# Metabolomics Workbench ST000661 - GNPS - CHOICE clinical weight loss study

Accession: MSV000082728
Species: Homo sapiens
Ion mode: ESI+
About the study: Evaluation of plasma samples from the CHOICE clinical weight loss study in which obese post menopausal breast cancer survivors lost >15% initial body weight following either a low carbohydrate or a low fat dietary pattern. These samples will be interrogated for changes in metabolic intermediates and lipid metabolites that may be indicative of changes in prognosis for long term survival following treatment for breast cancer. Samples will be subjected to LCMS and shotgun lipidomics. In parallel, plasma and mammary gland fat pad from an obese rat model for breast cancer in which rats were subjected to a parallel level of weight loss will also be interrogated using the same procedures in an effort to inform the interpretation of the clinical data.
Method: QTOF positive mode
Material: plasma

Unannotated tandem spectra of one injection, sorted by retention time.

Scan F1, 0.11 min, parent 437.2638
59.0610 / 4; 195.0367 / 50; 256.9658 / 87; 272.9035 / 47; 332.9294 / 42; 332.9513 / 42; 358.9503 / 16; 358.9616 / 5; 374.9790 / 17; 376.9648 / 6; 376.9966 / 100; 377.0606 / 6

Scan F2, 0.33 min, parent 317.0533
169.0581 / 8; 212.0961 / 8; 213.0455 / 44; 231.0578 / 11; 240.1057 / 6; 243.0596 / 5; 271.0467 / 21; 271.0626 / 7; 271.1109 / 6; 282.1162 / 10; 299.0135 / 6; 299.0447 / 16; 299.1397 / 7; 317.0573 / 100

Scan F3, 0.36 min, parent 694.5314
133.0840 / 3; 177.1115 / 5; 253.2475 / 3; 283.1753 / 4; 505.3018 / 3; 579.5363 / 100; 579.5588 / 15; 634.2744 / 2; 676.1694 / 9; 676.2513 / 4; 677.3874 / 7; 677.4009 / 9; 685.9119 / 16; 685.9333 / 4

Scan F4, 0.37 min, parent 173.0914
96.9218 / 13; 98.9191 / 25; 112.8960 / 57; 114.8929 / 100

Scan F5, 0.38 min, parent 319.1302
112.8967 / 4; 136.9398 / 52; 138.9383 / 100; 218.9431 / 19; 220.9413 / 38; 236.9155 / 25; 244.7881 / 2

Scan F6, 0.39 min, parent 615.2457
136.9398 / 58; 138.9392 / 50; 218.9451 / 31; 236.9151 / 66; 292.8745 / 36; 318.9188 / 100; 320.9136 / 31; 334.8911 / 67; 416.8986 / 42; 418.8925 / 30; 514.8622 / 32; 516.8712 / 63; 597.2289 / 45; 615.2370 / 54

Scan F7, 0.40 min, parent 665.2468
138.9400 / 66; 220.9362 / 79; 234.9166 / 68; 288.8004 / 60; 294.8797 / 95; 302.9441 / 90; 308.8448 / 58; 402.9550 / 80; 484.9325 / 62; 546.7863 / 83; 566.7534 / 100; 566.7958 / 84; 566.9632 / 58; 567.0309 / 63

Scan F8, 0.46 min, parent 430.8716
136.9404 / 83; 234.9175 / 100; 332.8954 / 76; 430.8731 / 9

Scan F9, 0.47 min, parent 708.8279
136.9399 / 21; 176.8778 / 13; 218.9439 / 15; 234.9195 / 64; 316.9212 / 44; 332.8945 / 62; 414.8999 / 40; 512.7947 / 7; 512.8760 / 56; 528.8425 / 12; 590.7874 / 6; 610.7668 / 6; 610.8527 / 100; 708.8353 / 48

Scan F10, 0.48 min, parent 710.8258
176.8745 / 56; 218.9429 / 30; 234.9166 / 57; 316.9280 / 35; 332.8923 / 57; 356.8538 / 39; 416.8753 / 43; 416.8962 / 36; 430.8719 / 31; 514.8621 / 94; 530.8521 / 38; 612.8044 / 36; 612.8469 / 100; 710.8276 / 59

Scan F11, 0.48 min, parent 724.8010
112.8980 / 6; 136.9386 / 31; 176.8763 / 20; 234.9195 / 54; 332.8965 / 80; 430.8713 / 4; 446.9136 / 6; 528.7675 / 22; 528.8473 / 55; 528.8684 / 11; 626.7399 / 24; 626.7558 / 10; 626.8262 / 100; 724.8009 / 20

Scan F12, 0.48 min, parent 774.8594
136.9380 / 36; 176.8792 / 47; 234.9167 / 29; 316.9221 / 67; 383.0098 / 97; 480.9263 / 31; 480.9990 / 21; 496.9012 / 100; 578.7325 / 23; 610.8480 / 47; 616.8154 / 35; 674.9346 / 98; 676.8159 / 37; 676.8628 / 49
